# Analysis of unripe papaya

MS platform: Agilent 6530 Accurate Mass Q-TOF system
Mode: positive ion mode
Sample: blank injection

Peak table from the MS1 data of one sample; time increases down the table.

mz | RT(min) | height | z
116.980 | 9.79 | 1.8e3 | -
98.968 | 9.80 | 1.2e3 | -
154.967 | 9.80 | 1.4e3 | -
100.934 | 9.81 | 1.8e3 | -
175.016 | 9.81 | 1.4e3 | -
172.969 | 9.82 | 1.4e3 | -
156.971 | 9.82 | 1.3e3 | -
176.027 | 9.82 | 1.8e3 | -
142.052 | 9.82 | 1.2e3 | -
959.964 | 9.85 | 2.2e3 | -
172.974 | 9.85 | 1.5e3 | -
99.927 | 9.86 | 1.4e3 | -
748.037 | 9.86 | 1.2e3 | -
189.975 | 9.87 | 1.2e3 | -
131.930 | 9.88 | 1.8e3 | -
159.969 | 9.88 | 1.6e3 | -
175.018 | 9.88 | 1.4e3 | -
186.960 | 9.89 | 2.1e3 | -
59.049 | 9.89 | 1.3e3 | -
204.986 | 9.90 | 1.3e3 | -
156.971 | 9.91 | 1.3e3 | -
98.973 | 9.92 | 1.4e3 | -
139.966 | 9.92 | 2.3e3 | -
172.974 | 9.92 | 1.5e3 | -
694.140 | 9.92 | 1.2e3 | -
249.993 | 9.94 | 2.3e3 | -
186.962 | 9.94 | 1.7e3 | -
99.930 | 9.94 | 1.3e3 | -
129.970 | 9.95 | 1.2e3 | -
155.002 | 9.96 | 1.4e3 | -
175.016 | 9.97 | 1.6e3 | -
156.974 | 9.97 | 1.2e3 | -
131.930 | 9.97 | 2.1e3 | -
135.005 | 9.98 | 1.2e3 | -
133.068 | 9.99 | 2.1e3 | -
143.960 | 9.99 | 2.0e3 | -
116.053 | 9.99 | 1.6e3 | -
176.027 | 9.99 | 1.7e3 | -
172.975 | 10.00 | 1.9e3 | -
114.982 | 10.00 | 2.3e3 | -
191.954 | 10.01 | 1.9e3 | -
124.963 | 10.02 | 1.3e3 | -
172.972 | 10.02 | 1.5e3 | -
130.006 | 10.02 | 1.5e3 | -
116.979 | 10.02 | 1.7e3 | -
98.969 | 10.02 | 1.3e3 | -
204.983 | 10.03 | 1.6e3 | -
191.956 | 10.03 | 1.9e3 | -
184.984 | 10.03 | 1.3e3 | -
99.928 | 10.04 | 1.3e3 | -
191.953 | 10.04 | 1.6e3 | -
159.969 | 10.06 | 1.7e3 | -
102.013 | 10.06 | 1.4e3 | -
130.927 | 10.06 | 1.4e3 | -
100.936 | 10.07 | 1.7e3 | -
193.046 | 10.07 | 1.4e3 | -
130.005 | 10.07 | 1.2e3 | -
98.973 | 10.08 | 1.3e3 | -
109.944 | 10.08 | 1.4e3 | -
126.965 | 10.09 | 1.2e3 | -
116.981 | 10.11 | 1.6e3 | -
129.969 | 10.11 | 1.4e3 | -
139.966 | 10.14 | 2.3e3 | -
100.932 | 10.14 | 1.5e3 | -
189.974 | 10.16 | 1.5e3 | -
189.969 | 10.16 | 1.3e3 | -
129.968 | 10.17 | 1.2e3 | -
176.028 | 10.19 | 2.1e3 | -
116.979 | 10.19 | 1.2e3 | -
186.965 | 10.19 | 1.4e3 | -
959.964 | 10.20 | 2.2e3 | -
159.968 | 10.21 | 1.6e3 | -
111.984 | 10.21 | 1.8e3 | -
175.018 | 10.21 | 1.4e3 | -
172.971 | 10.21 | 1.5e3 | -
98.970 | 10.21 | 1.3e3 | -
99.927 | 10.22 | 1.7e3 | -
204.984 | 10.22 | 1.3e3 | -
186.962 | 10.23 | 2.0e3 | -
99.968 | 10.24 | 1.4e3 | -
189.969 | 10.26 | 1.2e3 | -
98.975 | 10.27 | 1.3e3 | -
131.930 | 10.29 | 1.7e3 | -
156.971 | 10.29 | 1.2e3 | -
172.971 | 10.29 | 1.5e3 | -
89.940 | 10.31 | 1.4e3 | -
100.933 | 10.31 | 1.4e3 | -
116.980 | 10.32 | 1.4e3 | -
189.966 | 10.35 | 1.2e3 | -
126.966 | 10.35 | 1.2e3 | -
139.966 | 10.36 | 2.2e3 | -
142.963 | 10.37 | 2.4e3 | -
172.974 | 10.38 | 1.8e3 | -
159.971 | 10.38 | 1.5e3 | -
176.027 | 10.39 | 1.7e3 | -
143.033 | 10.39 | 1.4e3 | -
184.985 | 10.39 | 1.3e3 | -
959.964 | 10.39 | 2.4e3 | -
154.967 | 10.41 | 1.6e3 | -
129.970 | 10.42 | 1.3e3 | -
